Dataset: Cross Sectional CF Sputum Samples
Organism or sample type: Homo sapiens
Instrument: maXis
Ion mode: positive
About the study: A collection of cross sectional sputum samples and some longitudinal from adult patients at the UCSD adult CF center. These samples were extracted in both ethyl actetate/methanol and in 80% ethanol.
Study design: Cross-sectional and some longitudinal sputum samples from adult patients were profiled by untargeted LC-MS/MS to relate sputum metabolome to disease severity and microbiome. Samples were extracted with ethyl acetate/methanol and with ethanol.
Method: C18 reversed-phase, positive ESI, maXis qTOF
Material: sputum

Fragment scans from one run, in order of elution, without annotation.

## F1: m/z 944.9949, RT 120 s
199.0637	68
337.1014	43
401.1730	37
433.2160	71
466.2667	33
521.9850	30
549.0555	49
581.1489	39
592.1362	68
596.9883	43
611.9485	39
624.3391	51
667.0219	49
678.4321	44
696.2296	36
726.1166	55
751.9092	44
768.3732	43
784.0689	43
785.6060	78
793.5603	44
862.8536	43
899.8008	37
904.0873	39
904.7868	43
924.1855	38
943.2161	62
944.9939	100

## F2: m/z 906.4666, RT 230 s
85.0083	7
120.0706	8
215.1277	12
297.1919	7
325.1433	8
325.1761	13
336.1421	11
377.1478	7
408.2313	7
454.2186	9
455.2259	7
471.2543	70
472.2571	8
473.2567	10
504.2792	7
565.3003	9
601.3481	7
603.3240	12
625.2681	8
703.3807	8
760.3307	8
793.3846	11
872.6326	7
889.4255	7
902.5075	39
903.5101	49
904.5124	18
906.4676	100

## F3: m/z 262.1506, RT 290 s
93.0815	5
101.0706	5
115.0421	13
117.0563	6
126.0931	6
128.0452	7
131.9622	6
165.0562	6
170.0867	5
178.0631	17
180.0650	6
189.0570	9
190.0647	20
191.0765	23
202.0668	6
203.0715	6
204.0857	19
205.0874	5
206.0940	5
215.0772	100
216.0820	44
217.0856	11
218.0904	5
219.1040	6
228.0812	7
229.0933	5
231.1075	8
232.1175	5

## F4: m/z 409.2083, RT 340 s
64.0524	11
81.0122	12
88.9580	13
123.0709	14
127.0820	14
128.0409	13
132.9716	15
163.8032	18
164.0922	11
172.0267	100
182.1012	12
189.8658	11
190.0396	92
190.0769	15
191.0464	13
193.1479	12
204.0595	11
207.9888	12
214.0969	14
220.9282	12
224.0359	12
231.0378	11
255.0658	15
260.0299	13
274.1124	17
335.1310	41
350.9017	15
353.1389	16

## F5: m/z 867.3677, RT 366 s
118.0737	3
119.9978	4
157.1244	3
179.1245	3
187.1313	3
202.0788	3
210.8797	3
244.0707	3
249.1500	3
254.9827	3
293.0099	3
325.6513	3
341.1277	3
343.1207	3
410.9384	4
437.1909	5
450.9703	3
453.1626	100
453.2458	4
454.1663	21
454.2868	3
455.1676	15
455.2241	3
571.9261	3
640.2284	3
692.3680	3
744.4153	3
765.4653	3

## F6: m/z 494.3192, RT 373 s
50.0118	7
86.0750	6
98.9670	6
104.0913	7
124.9848	14
125.0240	5
154.0078	5
164.9196	6
183.0146	5
184.0617	100
186.0663	6
196.0711	6
237.2084	7
289.0156	5
294.1721	7
297.1666	8
305.9765	5
306.8604	5
311.2498	14
321.1263	6
324.2581	5
340.9927	6
349.1910	6
352.2997	6
359.2402	6
377.2139	5
393.2612	5
476.3050	6

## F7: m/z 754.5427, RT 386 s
87.0374	12
87.0795	10
136.0636	20
184.0601	14
190.0465	10
203.1828	10
215.1306	14
228.1189	16
260.1912	20
261.1915	10
268.2195	23
302.1492	11
361.2699	17
373.2682	14
382.2681	45
383.2695	12
437.1764	13
450.3271	11
457.9336	13
459.2704	10
467.3562	13
495.3515	34
496.3509	20
542.3035	11
563.4064	11
649.4115	11
725.2811	10
754.5380	100

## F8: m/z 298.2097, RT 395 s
57.9217	15
78.9265	13
101.0068	17
104.0284	10
126.1134	17
130.0491	10
146.0431	11
158.0466	10
159.0568	61
160.0288	14
160.0615	16
162.0471	13
168.0748	9
172.0632	95
173.0593	12
173.0746	26
177.0280	11
184.0620	19
185.0696	9
186.0771	9
198.0833	15
214.2365	16
226.1176	13
245.8977	11
280.1454	10
282.2719	25
285.0010	11
298.2100	100

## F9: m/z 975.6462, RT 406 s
104.0898	11
147.0925	2
184.0629	4
271.1844	2
349.2131	3
459.2349	3
459.2707	2
478.3224	4
479.3345	2
482.3021	2
493.1987	3
496.3376	100
497.3386	23
498.3453	3
502.2861	3
518.3218	7
519.3221	5
719.0847	2

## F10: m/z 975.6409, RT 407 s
104.0905	12
160.0790	3
184.0587	3
284.3132	4
306.9715	4
339.2802	3
379.8667	6
395.3055	3
434.8269	4
451.1524	3
478.3234	9
479.3334	4
480.3565	3
481.9088	3
496.3371	100
496.4353	7
497.0511	3
497.2062	4
497.3433	34
497.4045	4
498.3411	8
515.7856	3
518.3226	12
519.3254	7
520.3209	3
725.0615	3
799.1249	3
938.5633	4

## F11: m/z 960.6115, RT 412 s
142.0121	3
184.0631	8
308.2895	3
324.2542	2
339.2840	42
340.2862	13
348.7896	2
353.2216	2
419.2565	3
420.2544	3
438.2917	5
440.3035	3
461.2407	2
462.2961	16
463.2153	3
463.3012	4
464.2954	3
480.3055	100
481.3097	38
482.2606	2
482.3092	11
502.2923	5
522.3518	3
523.3526	3
524.2712	18
524.3665	3
525.2687	3
544.3335	7

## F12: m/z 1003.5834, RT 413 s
86.0788	8
104.0900	15
105.0917	18
184.0614	31
311.2426	9
339.2807	14
416.1905	8
420.2518	9
434.2427	9
459.2507	8
460.3318	10
466.2308	8
480.3042	46
481.3092	24
502.2821	23
502.7091	14
503.2943	15
518.3190	14
519.3195	13
522.3522	54
523.3527	25
524.2682	100
524.3649	13
525.2744	28
526.2652	8
570.3497	8
614.4590	11
755.0194	8
